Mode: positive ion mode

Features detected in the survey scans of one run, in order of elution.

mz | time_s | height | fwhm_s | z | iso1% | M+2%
597.268 | 731 | 2.7e1 | 5 | - | - | -
117.961 | 731 | 1.5e1 | 3 | - | - | -
125.970 | 731 | 1.1e1 | 3 | - | - | -
165.987 | 732 | 1.3e1 | 3 | - | - | -
184.984 | 733 | 4.2e1 | 5 | - | - | -
137.969 | 733 | 1.3e1 | 11 | - | - | -
143.967 | 733 | 3.7e1 | 5 | - | - | -
619.244 | 733 | 1.0e1 | 5 | - | - | -
277.170 | 734 | 2.8e1 | 5 | - | - | -
499.287 | 735 | 1.3e1 | 4 | - | - | -
115.972 | 738 | 2.6e1 | 11 | - | - | -
115.969 | 738 | 2.9e1 | 26 | - | - | -
158.005 | 738 | 2.4e1 | 7 | - | - | -
524.318 | 740 | 1.1e1 | 3 | - | - | -
130.010 | 740 | 1.0e1 | 4 | - | - | -
113.970 | 741 | 4.0e1 | 17 | - | - | -
158.003 | 742 | 2.3e1 | 11 | - | - | -
178.995 | 742 | 9.8e0 | 7 | - | - | -
154.981 | 743 | 2.1e1 | 5 | - | - | -
145.959 | 743 | 1.7e1 | 10 | - | - | -
141.964 | 744 | 4.6e1 | 10 | - | - | -
184.985 | 744 | 4.1e1 | 13 | - | - | -
112.521 | 744 | 2.4e1 | 29 | - | - | -
156.987 | 744 | 1.4e1 | 5 | - | - | -
223.987 | 745 | 1.5e1 | 5 | - | - | -
539.290 | 745 | 1.3e1 | 4 | - | - | -
130.968 | 745 | 1.5e1 | 7 | - | - | -
139.991 | 746 | 5.4e1 | 29 | - | - | -
165.990 | 746 | 1.7e1 | 5 | - | - | -
142.997 | 746 | 1.3e1 | 7 | - | - | -
117.967 | 746 | 1.5e1 | 11 | - | - | -
101.078 | 747 | 1.4e1 | 6 | - | - | -
128.955 | 748 | 1.8e1 | 7 | - | - | -
165.986 | 748 | 1.5e1 | 4 | - | - | -
178.996 | 748 | 1.0e1 | 3 | - | - | -
141.989 | 749 | 2.0e1 | 3 | - | - | -
263.234 | 749 | 1.4e1 | 2 | - | - | -
101.513 | 749 | 1.2e1 | 4 | - | - | -
130.015 | 750 | 1.0e1 | 3 | - | - | -
241.883 | 752 | 2.0e1 | 11 | - | - | -
117.964 | 752 | 1.4e1 | 3 | - | - | -
156.996 | 752 | 1.1e1 | 3 | - | - | -
111.526 | 752 | 3.2e1 | 6 | - | - | -
149.025 | 752 | 2.8e1 | 8 | - | - | -
480.279 | 753 | 3.6e1 | 9 | - | - | -
158.963 | 753 | 3.9e1 | 12 | - | - | -
130.017 | 753 | 1.2e1 | 3 | - | - | -
140.960 | 754 | 1.5e1 | 8 | - | - | -
130.970 | 754 | 1.4e1 | 4 | - | - | -
165.986 | 754 | 1.7e1 | 8 | - | - | -
283.191 | 754 | 1.4e1 | 5 | - | - | -
143.964 | 755 | 3.7e1 | 7 | - | - | -
301.133 | 755 | 2.3e1 | 4 | - | - | -
524.342 | 756 | 1.9e1 | 5 | - | - | -
223.989 | 756 | 1.8e1 | 4 | - | - | -
100.019 | 756 | 1.1e1 | 3 | - | - | -
145.958 | 756 | 2.1e1 | 6 | - | - | -
137.970 | 756 | 1.5e1 | 4 | - | - | -
149.029 | 757 | 3.0e1 | 5 | - | - | -
130.968 | 757 | 1.5e1 | 4 | - | - | -
114.019 | 757 | 1.3e1 | 4 | - | - | -
101.077 | 759 | 1.5e1 | 9 | - | - | -
113.020 | 759 | 2.5e1 | 28 | - | - | -
141.958 | 760 | 3.8e1 | 5 | - | - | -
113.970 | 760 | 3.4e1 | 10 | - | - | -
125.970 | 760 | 1.6e1 | 7 | - | - | -
142.993 | 760 | 1.6e1 | 5 | - | - | -
335.246 | 760 | 1.1e1 | 7 | - | - | -
186.974 | 762 | 3.0e1 | 5 | - | - | -
145.963 | 762 | 1.1e1 | 4 | - | - | -
141.988 | 763 | 2.7e1 | 4 | - | - | -
100.015 | 763 | 1.6e1 | 6 | - | - | -
158.962 | 764 | 3.4e1 | 6 | - | - | -
140.954 | 765 | 1.1e1 | 5 | - | - | -
184.987 | 765 | 4.8e1 | 9 | - | - | -
141.002 | 765 | 2.8e1 | 10 | - | - | -
489.237 | 765 | 1.0e1 | 4 | - | - | -
101.513 | 766 | 1.0e1 | 13 | - | - | -
178.988 | 766 | 1.0e1 | 6 | - | - | -
117.965 | 766 | 1.3e1 | 10 | - | - | -
153.974 | 767 | 1.6e1 | 4 | - | - | -
110.023 | 768 | 3.0e1 | 22 | - | - | -
338.270 | 769 | 1.5e1 | 3 | - | - | -
337.260 | 769 | 4.8e1 | 3 | - | - | -
128.956 | 769 | 1.3e1 | 3 | - | - | -
100.018 | 769 | 1.2e1 | 9 | - | - | -
140.959 | 770 | 1.2e1 | 5 | - | - | -
115.969 | 771 | 2.8e1 | 12 | - | - | -
145.958 | 771 | 1.9e1 | 9 | - | - | -
111.524 | 772 | 4.7e1 | 25 | - | - | -
337.264 | 772 | 5.3e1 | 5 | - | - | -
491.253 | 772 | 1.1e1 | 6 | - | - | -
182.967 | 773 | 3.3e1 | 9 | - | - | -
112.521 | 773 | 2.4e1 | 14 | - | - | -
101.075 | 774 | 1.3e1 | 16 | - | - | -
128.958 | 774 | 1.8e1 | 4 | - | - | -
165.988 | 775 | 2.2e1 | 7 | - | - | -
471.236 | 775 | 1.2e1 | 5 | - | - | -
100.961 | 775 | 1.0e1 | 7 | - | - | -
223.986 | 775 | 2.8e1 | 9 | - | - | -
